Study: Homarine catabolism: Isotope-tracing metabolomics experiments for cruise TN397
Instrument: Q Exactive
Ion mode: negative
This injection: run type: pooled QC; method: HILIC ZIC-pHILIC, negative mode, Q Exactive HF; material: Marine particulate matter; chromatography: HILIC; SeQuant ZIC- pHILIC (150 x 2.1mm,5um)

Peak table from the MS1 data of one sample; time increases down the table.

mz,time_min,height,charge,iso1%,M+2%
323.2230,1.36,1.1e5,-,-,-
176.0823,1.36,9.2e4,-,-,-
230.1047,1.36,4.9e4,-,-,-
214.1095,1.36,4.9e4,-,-,-
123.0666,1.38,2.4e5,-,-,-
198.0781,1.38,2.3e5,-,-,-
118.9915,1.38,2.2e5,-,-,-
146.0351,1.38,2.1e5,-,-,-
165.0774,1.38,1.9e5,-,-,-
120.0192,1.38,1.9e5,-,-,-
213.0889,1.38,1.7e5,-,-,-
169.1227,1.38,1.5e5,-,-,-
183.0669,1.38,1.4e5,-,-,-
117.0195,1.38,1.2e5,-,-,-
143.0354,1.38,1.1e5,-,-,-
228.0888,1.38,1.1e5,-,-,-
204.0886,1.38,1.1e5,-,-,-
331.1919,1.38,1.1e5,-,-,-
191.0571,1.38,1.0e5,-,-,-
93.0195,1.38,9.4e4,-,-,-
137.0710,1.38,8.9e4,-,-,-
329.1281,1.38,8.5e4,-,-,-
253.1448,1.38,8.4e4,-,-,-
176.0934,1.38,8.2e4,-,-,-
191.1072,1.38,7.2e4,-,-,-
126.0298,1.38,6.7e4,-,-,-
131.0434,1.38,6.0e4,-,-,-
283.1913,1.38,5.6e4,-,-,-
173.1176,1.39,2.3e5,-,-,-
349.2025,1.39,1.7e5,-,-,-
187.1334,1.39,1.7e5,-,-,-
313.1448,1.39,1.6e5,-,-,-
347.1867,1.39,1.4e5,-,-,-
213.1493,1.39,1.3e5,-,-,-
307.1916,1.39,9.6e4,-,-,-
101.0233,1.39,9.4e4,-,-,-
365.1973,1.39,9.2e4,-,-,-
167.1070,1.39,8.8e4,-,-,-
225.1134,1.39,7.8e4,-,-,-
243.1965,1.39,7.1e4,-,-,-
119.0434,1.39,5.2e4,-,-,-
76.9868,1.41,4.2e5,-,-,-
309.2076,1.41,1.3e5,-,-,-
61.0360,1.41,1.3e5,-,-,-
84.0443,1.41,1.3e5,-,-,-
401.0879,1.41,8.9e4,-,-,-
155.1069,1.42,2.6e5,-,-,-
173.0049,1.42,1.7e5,-,-,-
73.0157,1.42,1.5e5,-,-,-
377.2336,1.42,1.3e5,-,-,-
165.0914,1.42,1.2e5,-,-,-
211.1336,1.42,1.1e5,-,-,-
61.0368,1.42,8.7e4,-,-,-
114.9352,1.42,8.4e4,-,-,-
227.1288,1.44,1.2e5,-,-,-
221.0817,1.44,1.1e5,-,-,-
91.0389,1.44,7.1e4,-,-,-
124.0595,1.44,6.4e4,-,-,-
238.1277,1.44,5.4e4,-,-,-
201.1129,1.44,4.9e4,-,-,-
177.0914,1.45,4.5e5,-,-,-
61.1154,1.45,2.8e5,-,-,-
351.2180,1.45,1.9e5,-,-,-
199.1336,1.45,8.7e4,-,-,-
319.1400,1.47,5.7e5,1,17,-
159.1019,1.47,1.4e5,-,-,-
225.0073,1.48,1.9e5,-,-,-
211.0971,1.48,8.6e4,-,-,-
61.0012,1.50,3.3e5,-,-,-
141.0911,1.50,3.3e5,-,-,-
163.0757,1.50,2.5e5,-,-,-
173.0225,1.50,2.2e5,-,-,-
311.1867,1.50,1.1e5,-,-,-
185.1178,1.50,1.1e5,-,-,-
277.1558,1.50,1.0e5,-,-,-
243.1714,1.52,2.0e5,-,-,-
179.0344,1.52,1.9e5,-,-,-
419.2080,1.52,8.0e4,-,-,-
237.0891,1.52,6.8e4,-,-,-
158.0353,1.52,6.5e4,-,-,-
124.0145,1.52,6.4e4,-,-,-
375.1662,1.53,1.0e5,-,-,-
61.0006,1.55,6.4e5,-,-,-
108.0556,1.55,4.9e5,-,-,-
162.0665,1.55,3.7e5,-,-,-
144.0558,1.55,3.4e5,-,-,-
125.0346,1.55,2.9e5,-,-,-
202.0731,1.55,2.7e5,-,-,-
161.0461,1.55,2.6e5,-,-,-
200.0937,1.55,2.5e5,-,-,-
119.0240,1.55,2.4e5,-,-,-
160.0621,1.55,2.3e5,-,-,-
112.0505,1.55,1.7e5,-,-,-
110.0712,1.55,1.7e5,-,-,-
151.0617,1.55,1.7e5,-,-,-
216.0888,1.55,1.7e5,-,-,-
173.0461,1.55,1.6e5,-,-,-
139.0504,1.55,1.5e5,-,-,-
137.0459,1.55,1.4e5,-,-,-
166.0615,1.55,1.4e5,-,-,-
188.0573,1.55,1.3e5,-,-,-
201.0776,1.55,1.3e5,-,-,-
119.0352,1.55,1.3e5,-,-,-
201.0887,1.55,1.3e5,-,-,-
164.0457,1.55,1.2e5,-,-,-
112.0393,1.55,1.2e5,-,-,-
94.0035,1.55,1.1e5,-,-,-
211.0734,1.55,1.1e5,-,-,-
230.1047,1.55,1.0e5,-,-,-
239.1056,1.55,8.7e4,-,-,-
223.0736,1.55,8.1e4,-,-,-
178.0726,1.55,8.0e4,-,-,-
137.0539,1.55,7.2e4,-,-,-
159.0304,1.55,6.9e4,-,-,-
170.0465,1.55,6.7e4,-,-,-
164.0569,1.55,5.0e4,-,-,-
138.0663,1.56,4.0e5,-,-,-
175.0619,1.56,3.9e5,-,-,-
135.0666,1.56,3.6e5,-,-,-
177.0776,1.56,3.3e5,-,-,-
108.0192,1.56,3.3e5,-,-,-
121.0397,1.56,2.9e5,-,-,-
189.0776,1.56,2.7e5,-,-,-
214.9685,1.56,2.5e5,-,-,-
159.0067,1.56,2.5e5,-,-,-
94.0287,1.56,2.1e5,-,-,-
107.0370,1.56,2.1e5,-,-,-
98.0348,1.56,2.0e5,-,-,-
184.0623,1.56,1.9e5,-,-,-
138.0300,1.56,1.7e5,-,-,-
141.0006,1.56,1.7e5,-,-,-
152.0457,1.56,1.6e5,-,-,-
155.0354,1.56,1.5e5,-,-,-
140.0456,1.56,1.4e5,-,-,-
151.0392,1.56,1.3e5,-,-,-
165.0185,1.56,1.3e5,-,-,-
126.0299,1.56,1.2e5,-,-,-
199.0733,1.56,1.2e5,-,-,-
196.0624,1.56,1.1e5,-,-,-
291.1605,1.56,1.1e5,-,-,-
105.9823,1.56,1.0e5,-,-,-
201.1491,1.56,9.3e4,-,-,-
139.0615,1.56,8.2e4,-,-,-
115.0045,1.56,5.8e4,-,-,-
283.6375,1.56,5.5e4,-,-,-
116.0342,1.56,5.4e4,-,-,-
97.0032,1.56,5.2e4,-,-,-
242.1762,1.58,4.6e5,1,15,-
197.0815,1.58,4.0e5,-,-,-
135.0553,1.58,2.5e5,-,-,-
248.7662,1.58,1.2e5,-,-,-
263.1404,1.58,8.1e4,-,-,-
106.0970,1.58,7.2e4,-,-,-
99.0440,1.58,5.4e4,-,-,-
212.2352,1.59,1.2e5,-,-,-
261.1280,1.59,1.2e5,-,-,-
157.0107,1.59,9.9e4,-,-,-
243.0998,1.59,8.9e4,-,-,-
61.0012,1.61,5.6e5,-,-,-
171.1019,1.61,4.3e5,-,-,-
145.0861,1.61,2.3e5,-,-,-
210.0591,1.61,1.7e5,-,-,-
198.0589,1.61,1.5e5,-,-,-
61.9981,1.61,1.4e5,-,-,-
63.9994,1.61,9.9e4,-,-,-
239.1399,1.61,8.5e4,-,-,-
172.0703,1.61,5.6e4,-,-,-
76.9868,1.62,4.1e5,-,-,-
229.1556,1.62,2.2e5,-,-,-
185.0272,1.62,9.5e4,-,-,-
127.0754,1.62,8.3e4,-,-,-
91.0389,1.62,6.3e4,-,-,-
173.0825,1.64,3.4e5,-,-,-
165.0402,1.64,1.8e5,-,-,-
107.0602,1.64,9.1e4,-,-,-
176.0934,1.64,8.6e4,-,-,-
241.0843,1.64,7.3e4,-,-,-
131.0434,1.64,7.1e4,-,-,-
134.0544,1.64,6.2e4,-,-,-
227.0922,1.65,4.2e5,-,-,-
112.9845,1.65,2.0e5,-,-,-
300.1818,1.67,1.7e5,-,-,-
78.9177,1.67,9.0e4,-,-,-
311.1689,1.67,5.6e4,-,-,-
155.0705,1.69,6.9e4,-,-,-
152.0344,1.69,6.8e4,-,-,-
61.2216,1.69,5.8e4,-,-,-
92.0130,1.69,5.4e4,-,-,-
255.0874,1.70,3.7e5,-,-,-
99.0076,1.70,8.7e4,-,-,-
228.1604,1.72,5.5e4,-,-,-
300.1923,1.72,5.2e4,-,-,-
199.0067,1.73,1.5e5,-,-,-
165.0549,1.73,1.2e5,-,-,-
153.0912,1.73,7.9e4,-,-,-
228.0696,1.73,6.0e4,-,-,-
187.1333,1.73,5.1e4,-,-,-
129.0547,1.75,2.5e5,-,-,-
158.0464,1.75,2.4e5,-,-,-
224.9846,1.75,2.0e5,-,-,-
